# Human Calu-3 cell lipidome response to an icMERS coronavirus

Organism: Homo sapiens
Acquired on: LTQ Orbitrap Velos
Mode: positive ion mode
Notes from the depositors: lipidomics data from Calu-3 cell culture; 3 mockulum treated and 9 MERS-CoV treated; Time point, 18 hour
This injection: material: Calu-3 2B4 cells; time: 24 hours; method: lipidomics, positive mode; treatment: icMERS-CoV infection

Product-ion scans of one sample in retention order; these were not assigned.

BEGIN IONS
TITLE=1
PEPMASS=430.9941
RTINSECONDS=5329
104.927 7
141.138 3
208.920 8
210.967 4
214.995 3
229.119 3
237.027 2
244.996 5
285.088 7
311.388 30
312.323 17
318.909 45
320.000 5
320.908 100
321.914 8
341.063 7
342.188 5
343.039 20
346.053 6
347.059 5
349.114 16
357.206 4
360.156 3
371.244 15
372.181 3
373.167 12
385.293 5
387.405 5
389.213 5
390.327 5
394.346 6
395.306 6
412.673 11
413.454 30
414.358 3
415.184 3
END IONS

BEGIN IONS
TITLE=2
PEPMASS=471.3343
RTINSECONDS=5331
205.959 9
237.071 13
270.314 17
271.325 18
281.025 22
283.127 19
287.109 25
295.276 12
297.077 12
329.224 24
330.170 15
331.156 10
337.246 9
339.110 26
341.217 20
352.142 9
365.259 14
369.264 8
383.241 18
386.120 12
387.239 20
389.208 9
409.207 9
410.445 13
411.260 42
412.184 11
413.178 18
414.242 14
425.281 13
427.192 14
429.913 9
435.396 8
443.766 10
453.385 100
454.268 72
462.568 14
END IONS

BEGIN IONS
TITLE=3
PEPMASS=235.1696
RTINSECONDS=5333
122.991 5
137.054 5
139.118 2
146.946 3
175.028 6
175.995 3
177.087 3
179.083 6
180.120 3
189.183 7
191.137 5
192.953 100
207.047 4
217.189 32
END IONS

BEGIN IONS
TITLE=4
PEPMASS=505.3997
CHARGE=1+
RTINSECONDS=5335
182.033 3
191.229 4
199.106 4
203.149 4
237.843 3
243.201 4
278.317 5
284.141 4
291.264 5
375.433 6
377.293 3
387.332 3
403.288 4
404.467 3
411.350 7
417.437 9
420.471 6
421.275 4
423.330 6
425.466 5
429.423 11
431.654 7
433.001 5
443.321 7
445.358 30
446.542 15
447.439 15
470.324 6
471.177 3
476.556 6
477.385 4
478.220 5
487.498 100
488.469 31
489.478 8
497.100 47
END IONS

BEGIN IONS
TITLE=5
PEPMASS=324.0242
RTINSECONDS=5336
71.027 2
139.044 3
169.145 3
179.068 7
180.086 6
181.065 3
192.087 3
198.027 3
206.114 3
207.158 4
225.144 3
226.152 3
227.103 3
235.983 3
237.029 3
239.006 6
240.182 4
243.029 3
249.977 2
260.242 3
262.217 6
263.979 98
264.984 100
266.111 25
267.101 7
274.252 3
279.276 5
281.001 8
282.247 11
282.914 3
289.238 4
296.174 8
304.241 3
305.235 15
306.195 51
307.244 28
END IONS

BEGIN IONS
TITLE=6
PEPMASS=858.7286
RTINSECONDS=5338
183.978 100
557.574 2
575.416 2
594.722 4
602.412 3
657.396 2
673.638 2
676.474 3
700.287 2
771.753 2
776.835 4
789.859 3
797.402 3
798.814 8
799.807 4
801.617 2
816.822 2
823.809 2
840.866 5
841.764 7
END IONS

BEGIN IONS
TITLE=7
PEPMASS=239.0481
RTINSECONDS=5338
108.861 2
109.102 2
116.968 51
117.971 16
120.974 2
124.113 3
133.086 3
134.978 3
138.000 100
138.985 9
139.968 3
156.011 10
162.001 49
164.143 3
165.127 2
179.027 94
179.116 3
180.011 11
180.995 67
182.154 18
195.036 7
196.040 36
196.170 5
197.041 82
221.202 7
222.185 7
END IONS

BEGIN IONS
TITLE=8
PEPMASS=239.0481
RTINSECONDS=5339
89.065 2
123.138 2
123.950 2
133.053 8
137.113 2
137.969 2
164.118 3
169.086 2
178.930 100
179.927 3
181.117 4
182.137 7
193.100 3
195.998 18
196.968 37
203.158 3
221.120 40
222.084 7
END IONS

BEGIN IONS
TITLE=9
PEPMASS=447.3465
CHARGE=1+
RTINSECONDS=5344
85.012 20
99.034 15
141.018 75
148.895 5
287.969 4
289.097 100
307.152 35
387.050 3
429.315 4
431.012 10
END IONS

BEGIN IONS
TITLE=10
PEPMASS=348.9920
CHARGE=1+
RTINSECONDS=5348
93.988 6
123.077 8
139.065 6
153.068 4
163.161 4
181.108 11
187.141 4
193.168 7
195.109 4
197.062 4
233.107 9
251.109 10
261.308 10
265.009 6
266.965 28
271.311 5
275.143 6
277.098 5
285.880 4
289.257 15
291.167 34
292.840 4
302.224 4
303.150 4
304.306 6
305.331 11
306.104 11
307.153 11
313.347 7
314.327 8
321.307 8
321.944 4
330.303 4
331.244 100
332.256 4
347.180 5
END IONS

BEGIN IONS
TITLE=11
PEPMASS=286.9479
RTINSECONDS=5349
104.992 100
177.067 25
181.783 2
204.957 4
205.045 5
222.971 2
224.967 3
END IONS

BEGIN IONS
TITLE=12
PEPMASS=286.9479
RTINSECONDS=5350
104.935 100
137.015 3
138.988 2
147.106 2
149.191 4
151.025 4
155.067 3
169.215 3
177.141 10
179.205 3
184.143 3
185.085 4
189.168 3
203.186 6
205.085 17
211.249 3
223.099 5
227.154 14
228.185 8
228.980 14
231.192 4
243.857 15
245.270 7
251.085 6
259.211 5
269.175 34
270.117 12
277.768 4
END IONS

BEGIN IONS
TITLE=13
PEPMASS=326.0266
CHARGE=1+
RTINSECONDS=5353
111.036 3
123.085 3
171.112 2
183.209 3
192.173 2
195.181 2
196.166 2
209.148 2
212.202 2
238.216 7
241.049 3
243.930 3
251.031 5
252.163 6
254.219 5
255.128 3
260.262 2
265.942 100
267.051 54
268.163 5
269.209 3
283.138 6
284.246 11
289.223 2
290.179 3
298.193 3
308.184 48
309.133 19
END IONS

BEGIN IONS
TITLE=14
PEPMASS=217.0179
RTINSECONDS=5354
70.986 4
97.123 3
107.136 2
111.105 13
115.099 2
119.107 3
121.075 4
129.060 3
155.063 82
157.087 84
157.959 15
159.069 10
161.093 3
173.144 50
175.135 12
176.026 4
177.112 4
181.073 6
182.162 3
189.121 8
199.137 100
200.065 27
END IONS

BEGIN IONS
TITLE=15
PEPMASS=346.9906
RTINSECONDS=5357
109.070 4
142.090 7
151.023 8
161.796 3
163.203 6
179.104 3
187.004 18
189.203 11
193.210 8
204.101 5
207.185 4
217.268 12
221.160 5
229.029 3
239.184 7
245.243 11
249.252 8
259.256 8
261.185 14
263.171 4
264.899 17
269.039 4
273.120 4
274.026 6
275.206 8
283.320 11
287.067 30
289.302 10
297.119 5
303.207 10
305.051 4
306.054 4
311.316 11
329.356 100
330.228 29
345.289 10
END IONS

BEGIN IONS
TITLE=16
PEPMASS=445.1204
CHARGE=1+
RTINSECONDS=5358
195.152 2
313.270 2
338.863 2
340.985 2
360.086 3
363.116 3
371.183 3
385.275 8
386.190 2
387.290 4
403.304 2
414.976 2
426.724 3
427.368 15
428.351 11
429.071 100
436.762 4
END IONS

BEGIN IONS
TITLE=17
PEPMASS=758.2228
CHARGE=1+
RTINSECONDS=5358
92.092 2
104.935 2
147.066 6
149.045 16
149.814 3
183.097 2
184.073 100
207.029 4
221.085 13
225.043 7
239.095 5
244.227 3
267.000 3
281.052 23
299.061 20
324.261 2
326.969 4
341.018 21
355.069 16
359.027 17
415.038 18
429.085 4
503.110 3
517.912 2
607.655 2
646.652 3
753.462 3
END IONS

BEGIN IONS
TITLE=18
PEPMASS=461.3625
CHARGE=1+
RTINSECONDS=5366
83.080 4
85.072 17
99.104 19
113.096 8
141.109 42
149.000 6
155.111 37
167.050 6
177.971 6
179.119 4
289.205 60
303.119 52
307.211 24
317.119 4
321.148 31
334.294 5
335.691 6
373.405 11
376.129 4
377.139 9
379.133 5
384.345 4
387.415 6
395.135 5
401.200 33
402.284 22
403.279 22
405.331 10
415.407 5
417.211 6
425.387 4
443.486 49
444.393 29
445.252 5
453.177 17
461.369 100
END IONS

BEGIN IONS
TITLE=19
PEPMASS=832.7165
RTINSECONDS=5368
184.011 100
184.966 7
267.026 4
281.044 18
282.173 6
355.084 64
356.103 13
429.296 5
430.070 4
443.500 6
503.067 12
504.183 5
512.440 2
536.526 4
549.080 3
559.519 4
561.711 5
565.765 3
576.450 2
577.088 3
607.613 3
699.367 3
708.494 3
713.683 3
744.576 4
747.305 3
748.180 6
755.199 5
761.221 2
772.793 10
773.762 12
780.265 3
797.951 4
814.749 15
815.635 11
816.413 3
END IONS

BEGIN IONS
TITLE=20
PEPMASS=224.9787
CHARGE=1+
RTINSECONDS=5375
95.084 5
97.128 4
110.032 3
111.066 5
123.087 6
124.092 3
126.067 3
138.185 4
147.085 4
149.135 4
151.128 14
163.033 3
164.118 5
165.127 12
165.929 2
167.127 4
168.139 7
179.127 37
182.074 7
183.029 15
184.068 7
189.038 3
197.101 3
207.150 100
208.042 21
209.108 4
END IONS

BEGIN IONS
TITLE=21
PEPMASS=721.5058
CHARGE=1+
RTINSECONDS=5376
184.069 23
184.991 10
223.227 7
331.336 7
367.737 8
397.336 13
403.456 7
462.473 7
485.553 7
511.525 6
533.446 10
547.402 9
575.755 7
577.598 7
580.633 9
592.234 10
596.323 7
597.552 8
604.520 8
606.606 6
614.833 9
636.405 27
637.286 12
639.200 8
661.477 66
662.563 33
663.536 19
664.356 16
665.820 6
675.590 9
678.126 13
680.341 6
685.812 12
703.533 100
704.540 22
705.399 6
END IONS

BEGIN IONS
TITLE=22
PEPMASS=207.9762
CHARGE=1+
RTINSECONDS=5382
98.096 1
99.884 1
103.085 1
148.113 1
164.989 1
166.086 3
197.207 1
207.976 100
END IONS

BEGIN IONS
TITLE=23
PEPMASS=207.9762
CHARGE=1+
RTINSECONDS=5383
99.853 3
108.023 5
112.079 14
116.058 46
136.002 3
147.987 15
149.093 9
150.188 3
151.060 46
152.185 8
163.141 15
164.076 17
166.156 41
166.986 56
180.133 100
189.184 7
190.241 68
191.204 60
193.021 10
END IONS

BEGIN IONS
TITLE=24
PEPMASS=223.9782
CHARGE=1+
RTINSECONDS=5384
107.932 3
109.059 9
110.056 18
116.036 35
122.060 5
124.163 26
141.882 2
148.043 37
150.159 19
151.174 9
153.068 28
164.011 56
165.130 24
166.067 4
167.063 47
178.118 45
178.998 8
182.005 67
182.933 15
189.238 4
191.028 6
194.120 2
196.191 4
205.082 14
206.189 100
207.144 72
208.076 3
END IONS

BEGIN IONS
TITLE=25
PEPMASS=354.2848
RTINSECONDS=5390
103.075 100
119.070 5
163.133 5
266.998 7
285.010 14
END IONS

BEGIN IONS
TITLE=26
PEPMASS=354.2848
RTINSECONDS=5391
102.996 100
122.994 2
175.007 53
181.996 3
193.184 3
194.155 3
197.112 2
222.268 3
256.310 4
267.040 9
269.045 2
269.968 2
273.122 3
284.991 6
287.056 4
294.163 8
295.128 14
296.123 7
297.072 3
298.295 2
309.296 3
310.201 3
318.227 5
319.332 3
326.678 2
336.245 29
337.246 38
END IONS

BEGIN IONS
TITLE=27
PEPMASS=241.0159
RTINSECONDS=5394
123.090 5
137.033 2
141.073 2
180.155 4
181.023 100
181.972 70
182.997 7
195.153 9
199.073 11
205.256 9
223.170 41
224.200 4
END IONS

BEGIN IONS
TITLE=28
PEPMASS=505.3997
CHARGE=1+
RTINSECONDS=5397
111.093 3
203.083 4
237.242 13
249.232 5
261.106 5
282.173 3
313.244 7
319.278 6
345.114 7
365.419 3
371.153 6
373.367 5
375.237 3
399.437 3
406.353 3
411.295 5
415.709 4
417.338 6
423.283 24
424.001 4
428.454 5
429.418 3
431.437 16
445.369 28
446.407 10
447.328 21
453.383 3
459.523 4
461.129 9
469.374 7
477.496 4
487.463 100
488.456 22
489.361 5
496.802 35
497.575 6
END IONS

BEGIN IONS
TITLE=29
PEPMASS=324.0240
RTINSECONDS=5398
84.072 3
151.168 2
165.211 3
177.218 2
179.114 9
179.998 12
181.061 5
182.905 3
205.191 7
222.187 9
226.229 4
228.105 3
237.249 4
238.241 4
250.123 2
260.124 2
262.229 2
263.186 10
264.082 79
264.974 100
265.960 31
277.206 4
278.308 4
279.211 7
280.091 2
281.181 7
282.179 9
288.348 5
296.154 15
305.251 17
306.223 71
307.244 14
END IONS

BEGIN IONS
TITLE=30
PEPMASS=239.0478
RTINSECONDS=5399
116.968 22
117.971 10
138.000 59
138.984 3
156.011 6
162.001 31
179.027 100
180.011 6
180.995 44
182.154 11
195.036 7
196.040 31
196.169 2
197.041 70
221.201 3
222.185 5
END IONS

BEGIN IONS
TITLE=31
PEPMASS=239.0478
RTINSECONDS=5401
133.040 8
151.039 4
164.121 5
165.131 2
177.162 5
178.017 2
178.950 100
180.054 5
181.098 5
182.138 7
183.087 4
193.138 4
195.059 7
196.040 13
196.951 43
203.192 7
211.144 4
221.110 39
222.141 8
END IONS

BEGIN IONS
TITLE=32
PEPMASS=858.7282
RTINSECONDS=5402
184.019 100
185.001 4
375.340 2
587.630 3
594.497 5
601.827 3
602.596 3
605.214 4
610.611 2
629.721 3
673.777 2
675.788 5
728.643 2
743.175 2
744.820 5
753.007 3
771.641 3
773.722 4
776.841 3
784.448 2
796.854 4
798.749 10
799.738 8
801.347 5
815.636 4
816.602 3
822.979 7
827.274 2
828.957 4
840.226 7
841.073 10
841.868 8
END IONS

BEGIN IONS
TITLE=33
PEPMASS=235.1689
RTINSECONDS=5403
109.022 4
125.051 2
137.020 2
149.098 4
175.109 9
176.131 3
178.163 3
179.182 7
191.217 9
192.994 100
199.220 3
207.234 3
217.180 51
218.160 8
END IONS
